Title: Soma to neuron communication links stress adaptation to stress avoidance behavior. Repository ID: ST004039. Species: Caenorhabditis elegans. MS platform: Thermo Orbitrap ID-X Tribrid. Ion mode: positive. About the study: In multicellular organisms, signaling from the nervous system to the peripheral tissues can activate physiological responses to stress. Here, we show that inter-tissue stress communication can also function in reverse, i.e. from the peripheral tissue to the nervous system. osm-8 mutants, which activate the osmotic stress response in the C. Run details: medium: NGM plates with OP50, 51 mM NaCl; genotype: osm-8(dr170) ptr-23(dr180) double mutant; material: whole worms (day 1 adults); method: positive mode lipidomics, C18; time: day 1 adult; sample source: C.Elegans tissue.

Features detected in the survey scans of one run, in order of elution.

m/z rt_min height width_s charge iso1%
616.478 5.49 3.6e5 8 1 29
383.331 5.49 2.2e5 12 - -
830.590 5.49 2.0e5 12 1 54
769.558 5.49 1.8e5 8 - -
856.533 5.49 1.6e5 11 - -
846.586 5.51 2.7e5 15 1 46
786.507 5.54 5.0e5 9 1 43
756.502 5.56 2.7e5 6 1 58
746.475 5.56 2.1e5 6 - -
393.297 5.61 1.4e6 8 1 28
259.190 5.61 1.0e6 8 1 15
786.564 5.61 4.3e5 12 1 51
458.420 5.61 3.5e5 9 - -
798.528 5.64 8.5e5 12 1 44
388.342 5.64 5.4e5 9 - -
818.525 5.64 4.7e5 9 2 71
306.191 5.64 3.5e5 157 - -
414.358 5.64 2.6e5 9 - -
370.331 5.64 2.4e5 6 - -
402.249 5.66 2.8e5 166 - -
850.540 5.66 2.6e5 8 2 75
490.301 5.66 2.0e5 112 - -
702.213 5.66 1.9e5 11 - -
466.301 5.66 1.8e5 152 - -
1466.891 5.69 2.2e5 8 1 85
770.496 5.69 1.9e5 9 - -
733.949 5.71 4.5e5 9 2 80
736.491 5.71 2.0e5 15 - -
752.486 5.71 1.7e5 8 - -
784.548 5.74 9.0e5 11 1 50
796.512 5.74 4.3e5 11 1 47
415.357 5.74 2.8e5 6 - -
796.488 5.74 2.3e5 12 1 52
446.311 5.74 2.0e5 150 - -
460.415 5.74 1.8e5 6 - -
524.371 5.77 6.1e5 6 - -
780.517 5.77 4.4e5 9 1 49
330.227 5.77 2.0e5 149 - -
840.575 5.79 1.2e6 14 1 55
338.342 5.79 5.1e5 9 - -
778.502 5.79 2.7e5 11 1 55
506.332 5.79 1.7e5 160 - -
466.265 5.79 1.6e5 158 - -
679.562 5.82 6.9e5 6 1 57
584.452 5.82 2.2e5 8 - -
311.146 5.82 1.8e5 152 - -
826.559 5.84 6.8e5 20 1 48
808.548 5.84 6.6e5 11 1 47
390.249 5.84 4.6e5 169 - -
448.290 5.84 3.9e5 163 - -
392.264 5.84 3.3e5 150 - -
536.410 5.84 3.3e5 8 - -
760.512 5.84 2.9e5 9 - -
531.371 5.84 2.5e5 8 - -
406.280 5.84 2.0e5 160 - -
366.249 5.84 1.6e5 160 - -
473.318 5.87 1.3e6 8 1 30
518.376 5.87 7.7e5 8 1 34
560.423 5.87 6.1e5 8 1 45
824.522 5.87 4.0e5 9 1 64
816.481 5.87 3.9e5 6 - -
846.564 5.87 3.5e5 46 - -
870.549 5.87 3.3e5 11 1 41
574.439 5.87 2.3e5 6 - -
762.506 5.87 2.1e5 18 1 51
490.345 5.87 1.9e5 6 - -
504.316 5.87 1.7e5 132 - -
318.227 5.87 1.7e5 160 - -
804.575 5.92 5.8e5 15 1 49
724.491 5.92 5.5e5 9 1 47
430.425 5.92 4.9e5 6 1 25
407.349 5.92 3.5e5 6 - -
790.559 5.92 3.1e5 23 1 64
388.269 5.92 2.6e5 164 - -
772.548 5.92 2.3e5 38 1 52
484.436 5.92 2.1e5 11 - -
688.702 5.92 1.7e5 32 - -
861.217 5.94 3.0e5 9 3 139
450.306 5.94 1.8e5 138 - -
344.243 5.94 1.7e5 172 - -
917.599 5.94 1.6e5 20 3 168
862.558 5.97 4.0e5 14 - -
1292.327 5.97 3.5e5 8 - -
646.416 5.97 3.4e5 8 - -
646.667 5.97 2.2e5 23 - -
847.567 5.97 1.9e5 47 - -
1292.828 5.97 1.8e5 6 - -
646.165 5.97 1.6e5 12 - -
674.535 5.97 1.6e5 8 - -
800.576 5.99 4.3e5 17 1 52
777.446 5.99 3.9e5 6 - -
834.504 5.99 3.5e5 8 1 44
767.560 5.99 3.4e5 8 1 46
489.313 5.99 2.5e5 6 - -
804.469 6.02 2.8e5 8 - -
926.574 6.02 2.1e5 6 - -
410.399 6.04 1.6e6 6 1 23
828.575 6.04 5.6e5 21 1 42
788.580 6.04 2.4e5 12 1 58
761.604 6.04 1.6e5 6 - -
476.329 6.07 5.6e5 8 1 36
785.552 6.07 3.9e5 18 - -
504.361 6.07 3.4e5 8 - -
459.302 6.07 3.3e5 9 - -
546.408 6.07 2.3e5 8 - -
700.491 6.07 1.9e5 32 - -
372.238 6.07 1.6e5 175 - -
858.575 6.09 5.7e5 8 1 53
712.491 6.09 4.5e5 11 1 45
717.578 6.09 2.7e5 8 - -
784.513 6.12 3.1e5 8 1 45
798.564 6.14 1.2e6 12 1 52
824.543 6.14 9.8e5 9 1 55
766.502 6.14 2.1e5 9 1 59
395.306 6.14 1.6e5 11 - -
760.549 6.17 3.2e5 9 1 51
861.217 6.20 4.1e5 8 3 128
662.476 6.20 2.3e5 8 - -
748.512 6.20 1.6e5 15 - -
1291.323 6.22 3.1e5 8 2 202
822.564 6.25 1.2e6 14 1 52
774.528 6.25 4.2e5 9 1 49
462.306 6.25 2.5e5 143 - -
603.879 6.25 1.9e5 6 - -
367.173 6.25 1.6e5 23 - -
604.129 6.25 1.6e5 12 - -
419.349 6.27 1.0e6 8 1 28
1206.749 6.27 6.9e5 8 2 143
818.590 6.27 6.7e5 18 1 62
364.233 6.27 5.8e5 161 - -
350.217 6.27 4.8e5 150 - -
408.259 6.27 4.6e5 137 1 18
806.532 6.27 4.2e5 9 1 45
804.835 6.27 4.0e5 8 3 155
436.254 6.27 3.8e5 195 - -
464.285 6.27 3.4e5 146 - -
810.504 6.27 2.9e5 11 1 52
397.183 6.27 2.7e5 14 - -
353.157 6.27 2.5e5 11 - -
295.115 6.27 2.4e5 20 - -
357.152 6.27 2.4e5 11 - -
345.152 6.27 2.3e5 12 - -
440.410 6.27 2.3e5 9 - -
790.558 6.27 2.3e5 8 - -
368.228 6.27 2.2e5 20 - -
327.141 6.27 2.2e5 20 - -
450.270 6.27 2.2e5 146 - -
454.265 6.27 2.1e5 46 - -
494.296 6.27 2.0e5 167 - -
283.115 6.27 1.9e5 14 - -
425.214 6.27 1.9e5 14 - -
506.296 6.27 1.9e5 26 - -
792.538 6.27 1.7e5 6 - -
433.254 6.27 1.7e5 12 - -
430.280 6.27 1.7e5 167 - -
297.131 6.27 1.7e5 11 - -
424.254 6.27 1.7e5 23 - -
431.189 6.27 1.7e5 8 - -
403.194 6.27 1.6e5 12 - -
510.291 6.27 1.6e5 24 - -
442.425 6.30 8.6e5 9 1 29
319.336 6.30 6.1e5 8 1 24
874.556 6.30 3.2e5 8 1 59
960.112 6.30 3.0e5 9 2 137
383.331 6.30 2.7e5 9 - -
478.301 6.30 2.4e5 146 - -
388.233 6.30 2.2e5 150 - -
394.243 6.30 1.9e5 129 - -
852.574 6.32 1.6e6 9 1 55
834.564 6.32 6.8e5 9 1 44
332.207 6.32 3.4e5 163 - -
836.580 6.32 2.9e5 11 1 63
434.275 6.32 2.5e5 195 - -
804.575 6.35 4.9e5 11 - -
348.238 6.35 2.9e5 157 - -
406.243 6.37 5.7e5 160 - -
748.491 6.37 4.5e5 6 1 46
334.222 6.40 3.5e5 157 - -
446.275 6.40 2.4e5 195 - -
344.207 6.40 2.3e5 172 - -
404.264 6.42 4.8e5 152 1 22
352.233 6.42 3.0e5 149 - -
465.318 6.42 2.3e5 17 - -
294.191 6.42 1.9e5 147 - -
460.363 6.45 1.4e6 44 1 27
312.326 6.45 5.4e5 8 - -
842.590 6.45 4.7e5 12 1 63
419.315 6.45 4.1e5 26 1 39
488.394 6.45 4.0e5 17 1 31
464.373 6.45 2.1e5 20 - -
738.507 6.47 1.7e6 14 1 48
486.451 6.47 1.1e6 8 1 30
798.504 6.47 7.9e5 9 1 49
758.475 6.47 6.2e5 8 1 39
756.517 6.47 2.1e5 9 - -
538.386 6.50 4.8e5 8 - -
812.543 6.50 4.4e5 9 1 41
802.596 6.50 3.7e5 14 1 39
700.551 6.50 2.0e5 6 - -
774.564 6.50 1.6e5 14 - -
